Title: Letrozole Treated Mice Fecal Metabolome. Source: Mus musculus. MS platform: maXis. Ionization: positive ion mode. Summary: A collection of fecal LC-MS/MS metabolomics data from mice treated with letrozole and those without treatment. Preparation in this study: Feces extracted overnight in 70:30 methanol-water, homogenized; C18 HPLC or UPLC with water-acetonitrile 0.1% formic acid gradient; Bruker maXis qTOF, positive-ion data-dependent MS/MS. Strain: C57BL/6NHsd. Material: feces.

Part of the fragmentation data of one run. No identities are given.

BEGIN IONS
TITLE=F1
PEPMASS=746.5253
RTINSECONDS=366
103.0691 10
117.0889 22
119.0801 15
127.0361 9
131.0653 90
132.0705 12
149.1247 9
181.1592 8
185.1244 10
189.1076 12
233.1688 25
244.1287 10
250.0921 10
269.1562 11
281.1298 16
336.2236 12
337.0989 12
347.1463 8
415.2051 8
429.2775 13
435.2126 12
437.1915 100
437.3123 12
438.1998 13
455.3144 8
481.2900 10
636.2827 14
746.5234 21
END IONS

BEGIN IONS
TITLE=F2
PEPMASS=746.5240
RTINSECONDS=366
103.0706 11
117.0839 6
119.0825 12
131.0670 100
132.0722 13
135.0750 8
161.1174 5
219.1338 5
230.1161 6
251.1816 12
337.1024 10
338.1054 5
355.2540 6
365.1332 13
365.2264 5
372.2162 5
385.2567 5
402.1164 5
415.2141 5
429.2706 5
433.2187 6
433.4552 5
437.1921 21
437.2423 7
458.6534 6
729.5040 7
744.3544 5
746.5132 7
END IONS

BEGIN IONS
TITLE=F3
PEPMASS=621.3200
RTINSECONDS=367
230.0391 100
231.0422 8
355.2598 2
365.1381 3
413.2638 27
414.2704 8
431.2711 8
621.3229 25
END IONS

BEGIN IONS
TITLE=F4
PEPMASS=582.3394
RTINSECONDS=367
121.0932 6
137.1261 6
142.9308 6
146.0567 100
162.0520 25
163.0540 13
174.0522 40
190.0444 12
192.0631 74
193.0642 9
208.0565 17
226.1586 7
235.1698 8
245.1468 6
263.1977 6
267.1239 8
280.2562 6
285.2128 6
337.1037 31
337.2596 7
349.2823 7
355.2621 33
356.2713 11
365.1245 6
385.1871 6
433.0752 6
554.3512 6
565.1741 6
END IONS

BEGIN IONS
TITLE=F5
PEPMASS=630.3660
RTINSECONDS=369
105.0633 8
110.0657 7
157.0880 7
162.0834 6
185.1142 8
186.0348 8
200.1694 8
227.1522 40
228.1461 7
231.1331 8
238.1068 7
261.1360 61
262.1365 8
263.1496 10
289.1334 10
321.2478 6
337.0965 13
365.1389 11
374.2202 100
375.2239 24
378.1952 7
402.2153 48
403.2158 9
404.2156 9
476.8186 6
498.7346 7
500.3422 8
515.3115 9
END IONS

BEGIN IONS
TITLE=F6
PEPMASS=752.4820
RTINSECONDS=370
173.1338 22
188.1467 20
215.1723 30
299.2591 72
307.2852 19
337.1100 28
337.2477 19
337.9257 19
365.1272 69
365.2854 28
392.9182 20
412.1577 22
437.1872 94
438.1953 30
455.0695 20
461.1956 23
462.2443 22
475.0930 26
543.3220 24
544.9199 21
566.1718 23
568.3040 22
629.2216 25
637.2459 19
666.0357 22
679.4519 42
695.3748 21
752.4788 100
END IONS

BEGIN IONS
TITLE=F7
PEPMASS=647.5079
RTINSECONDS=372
149.0566 13
261.2171 7
279.2288 23
280.2307 4
297.2397 6
298.2428 2
335.2117 2
337.1026 100
338.1052 5
END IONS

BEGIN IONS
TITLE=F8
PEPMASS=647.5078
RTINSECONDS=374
95.0800 2
149.0565 19
261.2190 5
279.2306 21
280.2328 4
297.2422 7
335.2180 3
337.1020 100
338.1044 5
365.1317 3
END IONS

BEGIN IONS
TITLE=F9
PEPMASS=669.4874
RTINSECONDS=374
86.0940 2
117.0756 3
165.1202 2
189.1642 3
203.1707 3
205.0556 3
216.1164 2
247.1455 3
277.1485 2
277.2105 3
315.0960 3
337.1051 11
347.1773 2
356.2529 2
357.2712 10
358.2773 3
363.2621 3
365.1407 8
436.1161 2
475.2400 2
481.2361 2
482.7547 3
486.2744 4
573.1829 3
655.3568 2
667.4553 4
667.4946 4
669.4902 100
END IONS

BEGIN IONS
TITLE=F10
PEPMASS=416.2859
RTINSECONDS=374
95.0791 14
105.0643 7
107.0861 7
123.1114 6
128.0519 6
130.0607 26
134.1023 5
147.1166 9
150.0960 6
150.1311 6
159.1168 10
163.1485 8
171.1123 6
179.1313 5
213.1626 10
234.1203 7
249.0536 9
253.1987 5
268.1336 7
271.1458 7
287.2123 7
356.1697 5
357.2793 13
375.2400 6
396.2326 7
397.1852 6
413.2349 9
416.2814 100
END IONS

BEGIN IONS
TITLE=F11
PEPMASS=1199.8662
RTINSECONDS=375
415.2801 64
416.2830 19
417.2853 3
433.2905 19
434.2947 6
807.5719 100
808.5748 56
809.5793 14
810.5773 3
END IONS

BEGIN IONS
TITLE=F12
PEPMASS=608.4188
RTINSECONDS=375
247.1634 2
337.1015 3
339.2652 5
357.2760 100
358.2797 29
359.2838 3
365.1393 3
375.2920 3
394.2582 3
394.7587 3
403.2666 4
412.2705 7
412.7744 6
421.2793 7
422.2834 2
431.2462 6
432.2512 2
449.2537 9
450.2562 2
467.2711 8
468.2681 2
590.4067 5
590.9052 4
599.4077 7
599.9159 7
600.4177 3
608.4162 25
END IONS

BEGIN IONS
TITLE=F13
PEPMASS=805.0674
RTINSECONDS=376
357.2765 19
358.2803 5
375.2878 7
410.3244 13
411.3279 3
415.2798 100
416.2825 18
417.2871 2
433.2904 32
434.2921 7
599.4088 2
608.4185 35
608.9200 31
609.4200 14
609.9227 4
785.5887 4
786.5969 2
END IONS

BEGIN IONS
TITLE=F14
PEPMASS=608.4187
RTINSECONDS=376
135.1180 2
244.2149 2
275.1991 3
295.1533 2
321.2480 3
322.2610 2
337.0986 4
339.2661 5
357.2769 100
358.2785 22
359.2841 6
365.1321 3
375.2876 2
394.2599 4
402.2538 3
402.7554 2
403.2617 2
412.2773 6
412.7733 3
421.7690 5
431.2511 4
449.2578 10
450.2568 4
467.2729 4
590.4044 5
599.4115 5
599.9110 5
608.4243 13
END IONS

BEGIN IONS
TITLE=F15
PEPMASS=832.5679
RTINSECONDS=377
198.0504 3
216.0594 3
268.2598 4
299.2565 71
300.2574 7
357.2755 4
379.2211 11
380.2223 3
422.2648 24
423.2684 5
424.2691 3
436.2594 2
437.2635 3
438.2711 4
440.2749 100
441.2783 25
442.2791 5
END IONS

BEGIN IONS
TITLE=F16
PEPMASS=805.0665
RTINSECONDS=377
357.2766 21
358.2822 7
375.2854 7
376.2964 2
410.3252 11
411.3330 3
413.2656 17
414.2710 4
415.2793 100
416.2827 19
433.2911 36
434.2924 6
608.4171 23
608.9235 18
609.4224 8
609.9291 2
785.5938 2
786.5900 2
END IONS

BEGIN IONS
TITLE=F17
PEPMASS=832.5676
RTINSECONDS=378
216.0595 3
268.2638 2
299.2549 68
300.2583 13
357.2740 2
379.2199 8
380.2222 2
389.1761 2
415.2741 3
422.2639 28
423.2658 5
439.2446 3
440.2748 100
440.3345 2
441.2780 27
442.2838 5
443.2803 2
445.2496 2
617.8793 2
825.4948 2
END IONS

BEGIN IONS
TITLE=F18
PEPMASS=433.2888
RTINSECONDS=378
97.0645 10
109.0970 13
123.0665 8
149.1292 10
159.1115 18
161.1280 16
175.1431 9
191.0987 10
195.1298 14
207.1283 9
226.1599 8
233.1538 9
235.1734 7
247.1605 9
303.2321 7
379.2371 9
393.2304 20
395.2277 20
398.2560 12
402.2956 10
411.2344 21
413.2503 62
414.2536 40
415.2809 54
416.2865 29
429.2376 45
430.2331 21
431.2577 100
END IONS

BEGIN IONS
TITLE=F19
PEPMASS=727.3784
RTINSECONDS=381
107.0822 4
133.0639 4
146.0548 4
149.0587 5
173.0855 4
191.0365 4
299.1512 4
315.1233 9
332.1704 4
335.2101 12
336.2110 4
337.1019 100
337.2314 11
338.1028 13
340.1343 3
347.1811 3
355.2641 4
357.2886 4
363.2209 3
367.1569 4
385.1485 4
409.1871 3
414.2619 3
415.8305 4
512.8130 3
554.3381 3
597.1837 3
670.4712 4
END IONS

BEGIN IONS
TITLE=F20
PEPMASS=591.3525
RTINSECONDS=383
116.0664 11
125.0906 9
149.0925 6
163.1425 6
173.0801 6
188.1362 22
193.0874 8
195.1389 13
222.1258 68
223.1253 6
224.1368 6
231.1782 6
234.1429 5
250.1216 7
277.1765 6
299.1361 6
335.2102 100
336.2078 30
337.1020 7
337.2212 6
347.2207 6
363.2048 36
364.2069 13
393.7322 5
410.7586 5
449.0426 6
507.2833 5
589.3700 7
END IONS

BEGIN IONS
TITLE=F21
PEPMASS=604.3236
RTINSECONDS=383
86.0635 3
109.1008 3
146.0583 5
174.0534 4
175.0534 3
192.0637 7
193.0672 5
213.1270 2
214.0445 100
215.0443 11
253.1480 2
279.1145 3
286.0479 3
291.1909 3
337.1011 9
355.2639 4
357.2719 4
365.1394 7
395.2556 3
413.2664 32
414.2712 15
415.2758 5
431.2791 9
432.2810 5
463.2433 3
473.2061 3
502.2501 3
604.3228 72
END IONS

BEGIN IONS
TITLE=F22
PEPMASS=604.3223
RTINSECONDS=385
95.0813 5
146.0545 4
148.0629 3
174.0537 4
175.0583 4
192.0657 3
193.0655 3
194.0682 3
195.0760 4
214.0434 91
215.0473 9
227.1563 3
291.1889 3
293.1349 5
304.1266 2
337.0971 10
356.2679 9
365.1355 5
413.2653 46
414.2665 12
415.2754 4
418.0437 3
431.2785 16
457.2347 2
464.2140 2
502.2427 3
558.2840 4
604.3234 100
END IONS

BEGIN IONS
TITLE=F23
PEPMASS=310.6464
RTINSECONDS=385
107.0787 18
125.0485 12
161.1283 16
184.0668 14
185.1332 13
187.1463 17
199.1430 16
201.1589 12
202.0123 18
211.1414 13
213.1591 24
220.0285 19
222.0379 20
223.1295 12
224.0697 22
230.0067 32
231.0150 13
238.0347 41
240.0513 38
247.0752 12
248.0220 74
250.0486 23
250.0898 17
251.0513 19
254.2025 20
266.0327 100
275.1985 15
284.0422 26
END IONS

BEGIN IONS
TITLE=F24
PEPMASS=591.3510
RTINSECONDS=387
66.0652 5
86.0912 5
115.0756 5
120.0749 7
130.0613 5
136.1051 5
177.1114 5
184.0791 6
186.1476 7
188.1406 55
222.1256 63
223.0279 6
229.1512 8
270.1828 6
335.2109 100
335.3837 6
336.2107 27
337.0981 15
339.1109 8
361.2347 5
363.2112 22
364.2077 12
365.1308 14
452.2355 5
464.1682 5
477.2944 5
588.3500 5
589.3867 6
END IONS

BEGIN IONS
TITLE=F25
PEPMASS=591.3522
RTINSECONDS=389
87.0378 6
104.1030 30
135.1126 6
143.0807 6
188.1410 17
189.1439 26
197.1003 6
215.1266 7
222.1242 45
223.1289 10
224.1281 5
229.1562 10
280.1502 8
301.2238 5
335.2103 100
336.2115 9
337.1085 15
338.1045 6
339.2371 5
363.2038 25
364.2059 10
365.1316 7
389.0143 5
400.3636 5
410.6713 5
457.1394 5
476.2924 8
553.2609 5
END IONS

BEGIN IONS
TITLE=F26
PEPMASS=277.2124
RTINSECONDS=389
86.0913 10
91.0498 13
97.0597 10
104.1011 17
105.1340 9
110.9704 15
112.9865 11
118.9168 24
124.9951 16
133.0986 8
136.9268 26
149.0071 13
162.9424 13
165.0017 9
166.0564 9
167.0097 11
172.9471 32
184.0713 45
190.9592 100
192.9544 12
198.9686 19
208.9691 15
216.9742 53
228.9689 11
231.0568 10
246.9862 11
258.0354 8
271.1203 11
END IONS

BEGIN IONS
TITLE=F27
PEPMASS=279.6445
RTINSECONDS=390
93.0664 9
95.0811 15
104.1034 45
105.1059 17
112.9867 36
124.9950 14
126.0042 13
130.9962 26
136.9270 10
149.0069 19
162.9441 13
163.0133 29
163.1085 9
167.0175 13
172.9485 16
174.9802 10
180.9491 15
181.0243 18
182.0269 8
184.0696 100
189.0381 11
190.9592 43
200.9989 9
202.9930 8
216.9726 70
221.0005 11
228.9733 28
239.0211 11
END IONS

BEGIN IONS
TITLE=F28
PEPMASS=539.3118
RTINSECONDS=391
86.0916 4
104.1032 36
146.9844 4
337.1035 3
337.2693 6
371.1777 2
483.2457 100
484.2469 11
502.3244 6
503.3311 3
509.7707 8
537.2915 2
539.3098 11
END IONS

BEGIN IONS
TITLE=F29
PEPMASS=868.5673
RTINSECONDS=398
139.0698 10
142.1576 13
173.1148 11
261.1029 12
315.1828 9
353.2172 12
377.1093 12
391.2598 9
407.2641 11
409.0877 10
457.0798 10
481.0602 9
503.8277 9
559.4161 9
560.3422 11
568.9582 9
681.7212 9
687.2834 9
705.3953 12
729.0908 10
730.2151 9
777.2299 11
781.9754 12
795.9617 10
818.0765 11
851.1583 11
866.5923 11
868.5674 100
END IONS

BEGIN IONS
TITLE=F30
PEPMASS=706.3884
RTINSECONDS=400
163.0702 3
173.1163 2
196.1271 3
225.0909 2
249.2213 2
261.2095 3
293.2131 3
332.2342 2
337.1000 6
365.1327 100
365.1934 3
365.2748 3
366.1398 14
367.1314 3
373.2410 2
374.1535 2
391.2450 4
392.2506 4
393.1476 2
395.2723 3
449.1884 2
487.1191 3
501.0466 2
555.2429 2
703.3740 4
704.3867 3
704.4465 3
706.3914 24
END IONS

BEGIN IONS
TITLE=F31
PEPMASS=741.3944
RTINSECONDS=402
107.9623 5
163.0573 4
167.0977 4
184.0565 5
222.8762 4
294.2192 4
297.2099 3
309.1263 4
313.2687 4
337.1027 100
338.1036 13
365.0906 4
365.1300 7
372.0743 4
401.2035 5
411.2351 4
427.2847 15
431.1646 4
458.1104 4
475.2228 4
496.3361 5
534.9234 4
537.3156 4
544.2045 5
563.3106 4
738.3746 4
738.4534 4
738.9538 4
END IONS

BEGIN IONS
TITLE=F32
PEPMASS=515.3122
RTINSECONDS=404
86.0894 3
104.1033 32
133.0979 3
146.9768 10
150.0895 3
161.0570 3
173.1148 4
184.1104 3
194.9999 4
201.0681 3
203.1759 3
313.2676 6
325.2368 4
337.1103 3
339.0970 3
348.2315 3
348.3039 3
348.7765 3
349.2381 4
361.1780 3
364.2908 3
459.2486 100
460.2521 6
478.2586 4
478.3250 4
485.7744 5
513.3123 6
515.3190 7
END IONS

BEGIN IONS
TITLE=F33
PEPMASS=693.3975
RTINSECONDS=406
86.0909 4
166.9104 4
185.0797 5
187.1404 4
210.1146 4
268.1672 4
337.1027 6
337.2925 4
349.2373 10
350.2271 4
351.2483 100
352.2520 20
365.1351 66
366.1386 14
367.1360 4
379.2822 5
381.1028 4
387.2816 4
392.0388 4
456.7429 4
503.2436 4
543.1230 4
605.4278 4
632.8695 4
644.0753 5
673.4288 4
683.2055 5
693.4042 4
END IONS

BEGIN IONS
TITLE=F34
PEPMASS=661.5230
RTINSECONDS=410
95.0822 9
109.0963 6
121.0984 7
155.1094 4
177.1595 8
187.1489 5
205.1564 10
223.1649 10
233.2229 7
237.1834 4
243.2057 12
261.2166 37
262.2173 4
279.2297 100
280.2371 20
293.2405 4
297.2408 28
337.1047 28
338.1085 7
345.1466 5
347.2191 7
351.2460 21
354.0916 4
365.1301 11
366.1370 5
374.2256 4
390.2662 4
621.9011 4
END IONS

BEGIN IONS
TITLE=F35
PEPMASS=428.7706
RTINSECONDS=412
104.1029 41
111.0385 24
120.0830 22
169.0306 23
180.9545 20
184.0701 100
184.8288 19
189.1608 25
191.1096 20
221.1842 27
240.0974 57
259.2406 21
263.2567 23
269.1050 26
275.2065 20
290.1587 24
301.1370 23
329.2903 23
339.2143 34
339.2921 26
345.9561 20
353.1913 19
355.2074 20
358.2211 26
377.0997 19
399.1097 27
419.1545 23
425.2658 21
END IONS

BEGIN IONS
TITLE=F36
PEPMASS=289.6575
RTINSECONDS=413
87.0962 8
95.0817 19
104.1027 34
130.9989 14
135.0779 7
141.0415 9
150.0448 17
167.0200 10
172.9394 7
174.9794 15
175.9857 8
181.1040 10
184.0711 100
185.0712 10
189.1527 10
192.9538 8
193.1140 8
194.9879 9
214.9914 8
216.9767 9
220.9686 12
223.0839 8
229.9828 8
240.0156 11
240.0950 10
240.9552 10
242.0641 10
243.0698 9
END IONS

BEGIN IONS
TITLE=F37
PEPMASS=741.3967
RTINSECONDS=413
337.1018 100
338.1071 21
339.1076 3
427.2787 13
428.2849 4
END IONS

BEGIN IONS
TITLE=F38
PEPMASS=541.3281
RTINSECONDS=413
97.0258 4
104.1031 25
133.1096 3
146.9768 4
215.0188 3
240.0964 4
255.0852 2
270.0862 3
315.7178 3
337.0959 11
339.2859 6
346.6758 3
353.2217 3
355.2236 3
365.1523 3
367.2878 3
369.6871 3
376.8772 3
408.2517 2
427.2844 3
462.6745 3
483.2444 3
483.3133 3
485.2608 100
486.2666 10
511.7996 4
539.3155 34
541.3214 5
END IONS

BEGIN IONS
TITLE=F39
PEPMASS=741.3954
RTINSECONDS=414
312.2237 2
337.1033 100
338.1060 24
427.2795 12
428.2824 9
END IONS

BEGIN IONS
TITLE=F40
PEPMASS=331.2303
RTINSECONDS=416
77.0317 2
95.0156 3
105.0290 80
106.0313 8
121.0968 3
149.0102 2
149.0562 100
149.1196 3
150.0605 12
277.1961 2
296.2125 3
329.2119 5
331.2306 15
END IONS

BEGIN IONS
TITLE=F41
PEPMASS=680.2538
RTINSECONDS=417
337.1031 43
338.1055 9
365.1341 100
366.1375 23
367.1401 4
END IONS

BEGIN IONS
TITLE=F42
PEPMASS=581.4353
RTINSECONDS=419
133.0979 5
141.0123 5
157.0909 5
161.1295 5
191.1696 4
194.9963 4
205.0790 4
205.1506 4
237.1146 4
269.2215 5
275.1966 9
279.2843 4
293.2087 9
294.2075 10
301.1744 4
311.2158 34
312.2288 5
337.1040 19
338.1055 6
355.2678 10
357.2273 7
359.8703 4
365.1363 8
366.2194 5
479.1306 8
496.3036 6
578.2949 4
581.4369 100
END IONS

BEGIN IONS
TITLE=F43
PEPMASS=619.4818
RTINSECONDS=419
303.2137 4
321.2361 100
322.2387 21
337.1066 2
339.2360 12
340.2372 3
357.2469 56
358.2503 18
359.2531 8
619.4811 12
END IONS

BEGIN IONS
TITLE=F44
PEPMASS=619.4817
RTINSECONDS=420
303.2110 3
321.2360 100
322.2393 16
323.2265 3
337.1052 5
339.2374 18
340.2357 3
341.2323 4
357.2462 46
358.2495 13
359.2454 5
365.1403 3
619.4744 16
END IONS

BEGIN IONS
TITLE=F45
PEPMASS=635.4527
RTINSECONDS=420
133.1176 2
149.0518 2
165.0554 2
165.0876 3
269.1938 3
295.1455 2
319.2230 6
321.2292 4
325.2048 3
337.1021 100
337.2033 38
338.1079 20
338.2059 7
339.1086 4
339.2002 3
343.2154 2
352.1917 3
355.2132 49
356.2200 16
357.2427 4
365.1338 8
492.6652 2
633.3619 2
END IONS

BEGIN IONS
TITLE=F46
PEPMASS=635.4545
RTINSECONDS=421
115.0677 7
149.0610 4
165.0903 5
181.0798 4
260.0244 4
316.9536 4
317.2004 5
319.2246 12
321.1249 4
321.2573 4
322.1879 4
322.2396 5
337.0993 100
337.2046 36
338.1062 38
338.2068 9
339.1857 10
341.1143 4
355.2153 68
356.2170 6
356.2529 4
365.1366 17
366.1469 5
367.1433 4
382.7480 4
412.7606 4
423.2075 4
549.3559 4
END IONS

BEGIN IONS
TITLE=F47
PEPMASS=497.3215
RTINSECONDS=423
109.0951 4
143.0810 5
149.1263 5
155.0065 35
171.0792 5
173.1071 5
179.0979 6
182.1685 4
184.0697 8
185.1167 6
188.0374 5
215.0242 7
225.1254 4
230.1567 4
239.1362 4
249.0428 4
273.2229 5
348.1421 4
358.7910 4
359.2938 4
366.1508 5
373.1976 5
380.2186 4
389.2469 4
458.3550 4
459.1779 4
481.1370 4
497.3220 100
END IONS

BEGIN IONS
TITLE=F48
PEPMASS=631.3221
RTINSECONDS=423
117.0856 4
119.0539 4
121.0987 4
122.0992 3
149.0939 4
152.1091 4
163.0702 4
163.1134 4
204.0987 3
225.0520 4
236.1497 3
261.0985 4
279.2267 13
317.2040 8
318.1340 3
318.2148 4
319.2216 4
331.2456 3
337.1026 100
338.1049 18
338.1690 3
355.2139 11
369.2036 4
414.2310 3
515.3308 3
590.3635 3
606.6983 4
629.4525 3
END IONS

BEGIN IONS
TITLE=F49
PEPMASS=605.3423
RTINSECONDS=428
147.1144 2
155.0657 2
279.1208 2
291.2256 10
292.2344 4
295.1498 3
337.1029 100
338.1086 17
339.1243 2
481.2561 2
569.2946 2
END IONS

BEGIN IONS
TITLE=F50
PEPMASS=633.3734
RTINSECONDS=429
117.0844 9
131.0646 10
229.1721 8
249.1524 10
291.2305 18
297.2032 9
299.2456 8
315.1602 7
315.1885 9
317.2132 10
319.2194 8
319.2499 9
337.1011 50
337.2053 11
338.1028 10
365.1329 100
366.1412 51
385.2802 7
424.2626 8
496.7097 8
515.3134 9
517.2845 9
518.3063 7
556.8315 8
561.8730 12
577.2482 10
615.4601 8
631.4078 8
END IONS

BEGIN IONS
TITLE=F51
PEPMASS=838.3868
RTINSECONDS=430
116.0693 3
164.9134 2
245.1295 4
281.1802 3
283.1706 3
294.1299 5
337.2477 3
362.2027 2
365.1367 4
366.1339 4
426.2851 3
484.7840 3
509.2585 2
517.4192 2
540.2681 3
601.9830 2
656.3257 3
685.3963 3
722.3288 3
741.5654 3
747.6996 2
788.0004 2
814.6572 3
816.0330 3
818.4390 3
836.0304 3
836.5079 4
838.3875 100
END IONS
